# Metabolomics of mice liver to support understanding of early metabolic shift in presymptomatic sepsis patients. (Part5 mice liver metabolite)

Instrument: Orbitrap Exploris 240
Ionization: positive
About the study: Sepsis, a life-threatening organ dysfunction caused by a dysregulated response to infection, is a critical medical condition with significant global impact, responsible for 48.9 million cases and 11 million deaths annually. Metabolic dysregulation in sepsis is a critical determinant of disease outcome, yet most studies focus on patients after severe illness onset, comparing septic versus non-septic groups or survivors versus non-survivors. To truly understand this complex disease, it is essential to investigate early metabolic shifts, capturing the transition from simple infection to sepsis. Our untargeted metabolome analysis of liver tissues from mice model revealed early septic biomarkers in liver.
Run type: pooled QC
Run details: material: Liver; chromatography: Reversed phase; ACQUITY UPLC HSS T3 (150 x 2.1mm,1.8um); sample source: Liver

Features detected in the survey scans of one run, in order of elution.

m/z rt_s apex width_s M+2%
205.118 114 1.4e6 3 -
246.156 114 1.2e6 3 -
134.081 114 5.1e5 3 -
167.091 114 3.1e5 18 -
267.137 114 1.8e5 3 -
185.128 114 1.6e5 8 -
114.091 115 1.8e5 34 -
241.130 115 1.6e5 3 -
369.250 115 1.3e5 8 -
84.044 116 1.1e6 3 -
176.103 116 4.2e5 3 -
132.958 116 2.9e5 35 -
262.001 116 1.3e5 3 -
189.073 116 2.0e5 18 -
184.058 116 1.3e5 3 -
195.086 118 7.7e5 3 -
127.039 118 5.7e5 3 -
295.011 118 5.5e5 3 11
173.092 118 4.6e5 3 -
233.042 118 4.6e5 3 9
97.028 118 3.8e5 3 -
246.181 118 3.1e5 3 -
215.123 118 1.7e5 3 -
276.155 118 1.7e5 3 -
238.109 118 1.6e5 3 -
69.034 118 1.5e5 3 -
119.959 118 1.3e5 15 -
109.028 118 1.2e5 3 -
333.213 118 2.9e5 3 -
146.118 118 1.4e5 17 -
276.166 118 1.3e5 3 -
85.028 119 6.7e5 4 -
272.172 120 1.5e5 4 -
130.086 121 6.2e5 2 -
205.101 121 5.9e5 3 -
212.103 121 1.7e5 4 -
150.969 122 1.5e5 42 -
117.959 123 1.3e6 18 -
418.157 123 6.8e5 16 4
89.964 123 5.6e5 18 -
144.066 124 9.3e5 4 -
189.087 124 9.2e5 4 -
172.060 124 4.8e5 4 -
130.050 124 4.1e5 4 -
211.069 124 2.3e5 4 -
102.055 124 1.4e5 4 -
251.070 124 1.2e5 3 -
166.086 125 2.7e5 4 -
190.964 126 6.7e5 4 4
162.969 126 1.7e5 4 -
308.899 126 1.7e5 6 -
144.958 126 1.7e5 4 -
233.149 126 1.2e5 4 -
210.089 126 1.2e5 4 -
233.113 126 9.7e5 4 -
361.219 127 1.5e5 4 -
117.959 128 1.4e6 14 -
264.101 128 2.0e5 4 -
73.969 129 3.0e5 20 -
101.060 129 8.4e5 4 -
176.984 129 1.3e5 4 -
230.113 130 2.2e5 4 -
189.123 131 3.8e5 4 -
246.156 134 2.8e5 5 -
141.959 134 1.3e5 7 -
457.169 135 1.4e5 5 -
158.118 137 9.8e5 4 -
186.112 138 1.2e5 4 -
104.053 140 1.4e6 2 5
249.983 140 2.3e5 4 -
102.055 141 1.6e5 5 -
333.188 141 2.3e5 4 -
274.187 144 5.5e5 4 -
237.090 144 1.9e5 4 -
260.160 147 2.3e5 4 -
141.066 148 3.2e5 4 -
145.049 148 3.2e5 4 -
73.969 148 3.2e5 42 -
85.028 148 2.6e5 4 -
313.310 148 1.6e5 318 -
308.091 149 1.0e6 4 6
161.092 149 8.1e5 4 -
260.197 149 5.7e5 4 -
90.055 149 1.7e5 5 -
113.035 150 1.4e5 4 -
276.167 153 5.6e5 4 -
84.044 155 4.5e5 26 -
191.103 156 2.1e5 4 -
218.114 156 6.4e5 5 -
200.103 156 5.4e5 4 -
201.087 156 4.3e5 4 -
84.044 158 1.3e6 4 -
229.975 158 1.4e5 5 -
269.161 159 2.3e5 4 -
306.159 160 4.8e5 5 5
86.096 160 1.4e5 6 -
80.049 161 4.1e5 15 -
260.197 164 1.2e6 5 1
269.161 167 4.3e5 5 -
309.138 169 1.4e5 5 -
